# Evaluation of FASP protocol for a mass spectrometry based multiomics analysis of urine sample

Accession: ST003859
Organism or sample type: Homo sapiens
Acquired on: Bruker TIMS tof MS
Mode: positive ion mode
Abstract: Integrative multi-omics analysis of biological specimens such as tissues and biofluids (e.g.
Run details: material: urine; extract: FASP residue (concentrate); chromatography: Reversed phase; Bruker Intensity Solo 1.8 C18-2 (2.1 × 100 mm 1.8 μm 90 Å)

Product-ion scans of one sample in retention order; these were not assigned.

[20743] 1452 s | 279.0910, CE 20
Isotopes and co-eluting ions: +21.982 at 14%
- pic 55.934 / 367
- pic 56.942 / 1000
- pic 116.973 / 450
- pic 117.932 / 383
- pic 136.951 / 433
- pic 159.954 / 717
- pic 176.986 / 558
- pic 177.993 / 350
- pic 196.003 / 367
- pic 197.012 / 392

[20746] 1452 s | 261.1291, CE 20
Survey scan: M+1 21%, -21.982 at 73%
- pic 55.934 / 941
- pic 130.059 / 265
- pic 144.957 / 1000
- pic 154.825 / 265
- pic 179.220 / 265
- pic 261.126 / 882

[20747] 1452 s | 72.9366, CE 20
- pic 49.242 / 209
- pic 55.935 / 1000
- pic 72.935 / 674

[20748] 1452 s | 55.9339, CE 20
- pic 45.370 / 69
- pic 55.934 / 1000

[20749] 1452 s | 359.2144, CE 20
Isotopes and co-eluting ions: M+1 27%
- pic 52.983 / 94
- pic 61.039 / 1000
- pic 71.086 / 625
- pic 126.161 / 94
- pic 194.791 / 94
- pic 209.936 / 417
- pic 255.012 / 604
- pic 293.180 / 94
- pic 323.222 / 271
- pic 344.231 / 156

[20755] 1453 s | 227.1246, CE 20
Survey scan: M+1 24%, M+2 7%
- pic 53.039 / 780
- pic 82.024 / 219
- pic 103.053 / 1000
- pic 133.099 / 902
- pic 156.806 / 219

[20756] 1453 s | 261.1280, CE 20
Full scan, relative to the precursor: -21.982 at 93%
- pic 41.037 / 649
- pic 55.934 / 562
- pic 72.936 / 1000
- pic 113.078 / 158
- pic 137.989 / 544
- pic 178.999 / 579
- pic 182.195 / 158
- pic 216.132 / 667
- pic 233.069 / 860
- pic 261.127 / 719

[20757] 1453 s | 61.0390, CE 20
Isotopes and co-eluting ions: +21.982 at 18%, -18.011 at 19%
- pic 49.962 / 1000

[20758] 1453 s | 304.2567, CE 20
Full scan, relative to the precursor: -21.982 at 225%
- pic 43.018 / 958
- pic 175.109 / 936
- pic 225.105 / 1000
- pic 244.135 / 192

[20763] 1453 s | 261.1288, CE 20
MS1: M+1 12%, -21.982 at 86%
- pic 106.918 / 413
- pic 130.978 / 267
- pic 142.998 / 947
- pic 158.145 / 120
- pic 211.995 / 120
- pic 257.031 / 120
- pic 261.126 / 1000

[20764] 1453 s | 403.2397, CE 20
- pic 44.049 / 1000
- pic 71.077 / 192
- pic 178.148 / 192
- pic 205.814 / 192
- pic 216.003 / 1000
- pic 296.116 / 192
- pic 382.241 / 192
- pic 398.205 / 192
- pic 403.245 / 979

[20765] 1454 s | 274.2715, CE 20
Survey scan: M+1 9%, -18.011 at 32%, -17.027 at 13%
- pic 52.063 / 209
- pic 61.038 / 628
- pic 201.771 / 209
- pic 227.038 / 1000

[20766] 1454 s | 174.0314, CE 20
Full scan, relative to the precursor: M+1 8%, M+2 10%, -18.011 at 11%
- pic 51.195 / 1000
- pic 55.614 / 1000
- pic 115.038 / 1000
- pic 124.770 / 1000
- pic 149.610 / 1000

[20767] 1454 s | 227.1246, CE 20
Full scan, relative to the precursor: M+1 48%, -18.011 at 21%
- pic 41.604 / 188
- pic 45.033 / 875
- pic 61.422 / 188
- pic 65.102 / 188
- pic 95.675 / 188
- pic 115.397 / 188
- pic 119.967 / 1000
- pic 123.412 / 188

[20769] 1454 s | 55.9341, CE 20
- pic 53.341 / 46
- pic 55.934 / 1000

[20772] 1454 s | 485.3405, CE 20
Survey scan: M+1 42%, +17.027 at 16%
- pic 46.038 / 690
- pic 57.070 / 1000
- pic 121.063 / 493
- pic 135.115 / 282
- pic 220.910 / 211
- pic 252.081 / 380
- pic 271.153 / 451
- pic 365.258 / 493
- pic 390.946 / 549
- pic 440.783 / 479

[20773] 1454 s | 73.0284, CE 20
- pic 43.049 / 83
- pic 55.933 / 1000
- pic 63.652 / 83

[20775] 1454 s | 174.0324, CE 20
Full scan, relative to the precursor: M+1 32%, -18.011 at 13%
- pic 55.981 / 1000
- pic 72.330 / 1000
- pic 129.459 / 1000

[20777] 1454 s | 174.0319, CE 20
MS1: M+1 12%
- pic 61.750 / 1000
- pic 113.767 / 1000
- pic 150.475 / 1000
- pic 168.005 / 1000

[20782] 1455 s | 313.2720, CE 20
- pic 43.053 / 891
- pic 45.033 / 745
- pic 57.034 / 1000
- pic 81.949 / 782
- pic 132.121 / 164
- pic 176.029 / 636
- pic 221.033 / 764
- pic 241.827 / 164

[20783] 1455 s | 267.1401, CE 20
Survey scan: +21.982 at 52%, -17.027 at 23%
- pic 45.035 / 1000
- pic 85.933 / 125
- pic 114.956 / 431
- pic 115.963 / 569
- pic 139.029 / 875
- pic 166.915 / 125
- pic 192.970 / 403
- pic 194.026 / 486
- pic 230.901 / 125
- pic 259.917 / 125

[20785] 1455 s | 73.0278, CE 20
- pic 42.034 / 839
- pic 50.677 / 111
- pic 55.934 / 1000
- pic 58.415 / 111

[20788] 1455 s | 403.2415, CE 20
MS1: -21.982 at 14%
- pic 78.023 / 188
- pic 84.958 / 833
- pic 146.973 / 625
- pic 211.222 / 188
- pic 237.811 / 188
- pic 265.895 / 1000
- pic 287.868 / 854
- pic 345.261 / 750
- pic 403.240 / 1000

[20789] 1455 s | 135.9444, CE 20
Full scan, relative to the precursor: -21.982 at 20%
- pic 74.914 / 1000
- pic 80.610 / 450
- pic 117.666 / 450

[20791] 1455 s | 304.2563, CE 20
- pic 41.030 / 141
- pic 70.992 / 141
- pic 133.966 / 609
- pic 212.863 / 141
- pic 214.099 / 141
- pic 219.167 / 1000
- pic 220.806 / 141
- pic 221.130 / 656
- pic 225.887 / 578
- pic 287.162 / 484

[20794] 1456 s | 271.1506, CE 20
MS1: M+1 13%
- pic 55.053 / 613
- pic 72.079 / 145
- pic 134.921 / 468
- pic 136.928 / 355
- pic 166.055 / 145
- pic 167.019 / 452
- pic 214.928 / 1000
- pic 254.242 / 871
- pic 254.267 / 936

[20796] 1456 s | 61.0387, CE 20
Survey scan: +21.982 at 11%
- pic 44.069 / 1000
- pic 44.553 / 1000
- pic 53.377 / 1000

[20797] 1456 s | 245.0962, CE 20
- pic 105.027 / 153
- pic 140.035 / 153
- pic 184.015 / 153
- pic 199.136 / 153
- pic 211.755 / 153
- pic 245.096 / 1000

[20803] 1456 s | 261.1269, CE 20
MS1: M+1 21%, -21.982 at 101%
- pic 41.038 / 350
- pic 43.053 / 221
- pic 88.951 / 179
- pic 213.175 / 64
- pic 261.128 / 1000

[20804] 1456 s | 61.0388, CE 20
- pic 43.984 / 1000

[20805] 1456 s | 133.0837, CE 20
- pic 45.667 / 900
- pic 52.764 / 900
- pic 55.364 / 900
- pic 67.219 / 900
- pic 129.248 / 1000
- pic 131.358 / 900

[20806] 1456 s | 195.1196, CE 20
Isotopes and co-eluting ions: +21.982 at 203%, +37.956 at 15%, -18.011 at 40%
- pic 45.033 / 1000
- pic 59.545 / 107
- pic 155.283 / 107

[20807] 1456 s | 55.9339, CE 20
- pic 55.934 / 1000

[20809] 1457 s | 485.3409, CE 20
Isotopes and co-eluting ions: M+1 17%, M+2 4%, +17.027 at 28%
- pic 43.055 / 101
- pic 45.033 / 1000
- pic 61.038 / 310
- pic 89.057 / 196
- pic 132.986 / 232
- pic 209.115 / 625
- pic 287.817 / 280
- pic 380.912 / 315
- pic 408.872 / 107
- pic 424.054 / 190

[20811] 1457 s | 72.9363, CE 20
- pic 55.934 / 1000
- pic 61.007 / 692
- pic 69.587 / 231
- pic 72.938 / 641

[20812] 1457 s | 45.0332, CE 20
- pic 42.892 / 1000

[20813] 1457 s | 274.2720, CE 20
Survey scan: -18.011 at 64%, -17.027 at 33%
- pic 58.064 / 768
- pic 114.981 / 1000
- pic 237.927 / 558
- pic 241.202 / 209
- pic 257.183 / 512
- pic 274.269 / 837

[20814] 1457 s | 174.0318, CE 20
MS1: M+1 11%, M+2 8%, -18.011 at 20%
- pic 40.774 / 450
- pic 42.289 / 450
- pic 55.847 / 450
- pic 55.934 / 1000
- pic 59.467 / 450
- pic 114.002 / 450
- pic 134.588 / 450
- pic 142.524 / 450

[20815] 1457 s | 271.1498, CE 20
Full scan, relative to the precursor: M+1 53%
- pic 41.038 / 726
- pic 55.392 / 145
- pic 57.201 / 145
- pic 65.526 / 145
- pic 73.587 / 161
- pic 83.629 / 145
- pic 122.520 / 194
- pic 149.468 / 145
- pic 168.941 / 661
- pic 254.245 / 1000

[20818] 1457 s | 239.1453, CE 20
- pic 43.016 / 132
- pic 45.033 / 1000
- pic 71.094 / 30
- pic 111.994 / 30
- pic 113.938 / 169
- pic 144.172 / 30
- pic 165.974 / 159
- pic 180.717 / 30
- pic 207.995 / 149
- pic 227.095 / 30

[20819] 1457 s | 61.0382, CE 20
- pic 40.765 / 1000
- pic 42.830 / 1000

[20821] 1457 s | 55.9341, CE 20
- pic 48.627 / 45
- pic 55.935 / 1000

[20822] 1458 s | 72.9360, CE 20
- pic 55.933 / 1000
- pic 57.603 / 450

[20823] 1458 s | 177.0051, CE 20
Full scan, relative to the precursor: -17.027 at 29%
- pic 64.180 / 1000
- pic 64.353 / 1000
- pic 110.452 / 1000
- pic 124.626 / 1000
- pic 129.429 / 1000
- pic 138.788 / 1000
- pic 140.348 / 1000
- pic 170.245 / 1000

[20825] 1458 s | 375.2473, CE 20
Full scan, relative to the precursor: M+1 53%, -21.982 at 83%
- pic 274.770 / 48
- pic 287.209 / 283
- pic 288.882 / 150
- pic 292.352 / 48
- pic 297.918 / 198
- pic 302.905 / 48
- pic 333.346 / 48
- pic 334.748 / 48
- pic 362.917 / 48
- pic 375.246 / 1000

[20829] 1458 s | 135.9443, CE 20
- pic 46.040 / 900
- pic 74.670 / 900
- pic 94.234 / 1000

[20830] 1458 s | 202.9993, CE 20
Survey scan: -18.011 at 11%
- pic 43.119 / 346
- pic 52.463 / 346
- pic 64.132 / 346
- pic 72.997 / 500
- pic 82.560 / 346
- pic 86.951 / 1000
- pic 182.974 / 346

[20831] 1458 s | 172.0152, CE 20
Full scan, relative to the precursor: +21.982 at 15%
- pic 41.045 / 473
- pic 46.065 / 1000
- pic 55.934 / 382
- pic 134.147 / 82
- pic 146.992 / 591

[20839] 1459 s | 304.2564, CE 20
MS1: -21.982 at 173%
- pic 56.943 / 621
- pic 57.069 / 828
- pic 69.033 / 896
- pic 85.944 / 586
- pic 87.997 / 414
- pic 105.068 / 707
- pic 158.195 / 155
- pic 185.980 / 552
- pic 194.999 / 828
- pic 213.947 / 1000

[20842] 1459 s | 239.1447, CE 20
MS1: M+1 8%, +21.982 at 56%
- pic 45.033 / 1000
- pic 56.940 / 56
- pic 73.029 / 236
- pic 89.058 / 167
- pic 147.978 / 146
- pic 164.987 / 189
- pic 225.237 / 39

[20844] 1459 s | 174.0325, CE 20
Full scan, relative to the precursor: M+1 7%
- pic 44.956 / 1000
- pic 78.577 / 1000
- pic 125.985 / 1000

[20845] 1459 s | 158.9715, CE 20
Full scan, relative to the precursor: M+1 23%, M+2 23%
- pic 79.306 / 1000
- pic 137.193 / 1000
- pic 149.920 / 1000

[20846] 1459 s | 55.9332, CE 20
- pic 55.935 / 1000

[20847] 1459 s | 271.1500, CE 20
- pic 44.017 / 145
- pic 45.033 / 919
- pic 83.048 / 855
- pic 107.115 / 145
- pic 133.086 / 1000
- pic 175.983 / 516
- pic 254.243 / 677
- pic 265.179 / 145

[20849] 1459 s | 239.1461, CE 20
- pic 40.144 / 37
- pic 45.033 / 1000
- pic 46.037 / 285
- pic 47.207 / 37
- pic 73.029 / 198
- pic 89.715 / 37
- pic 94.955 / 198
- pic 161.051 / 178
- pic 178.994 / 41
- pic 205.503 / 37

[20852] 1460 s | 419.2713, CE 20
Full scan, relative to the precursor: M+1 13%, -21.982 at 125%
- pic 61.038 / 1000
- pic 96.986 / 180
- pic 198.919 / 820
- pic 207.855 / 800
- pic 216.090 / 600
- pic 230.829 / 180
- pic 261.818 / 840
- pic 360.221 / 540

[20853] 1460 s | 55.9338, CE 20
- pic 55.934 / 1000
- pic 55.953 / 660
- pic 56.063 / 170

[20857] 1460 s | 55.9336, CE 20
- pic 51.612 / 86
- pic 55.934 / 1000

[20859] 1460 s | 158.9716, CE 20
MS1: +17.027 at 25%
- pic 50.816 / 273
- pic 56.943 / 1000

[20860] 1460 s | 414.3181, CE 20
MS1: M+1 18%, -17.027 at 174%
- pic 43.055 / 732
- pic 45.914 / 161
- pic 48.032 / 161
- pic 151.052 / 929
- pic 191.062 / 161
- pic 192.084 / 161
- pic 257.990 / 786
- pic 271.152 / 1000
- pic 280.779 / 161
- pic 355.218 / 357
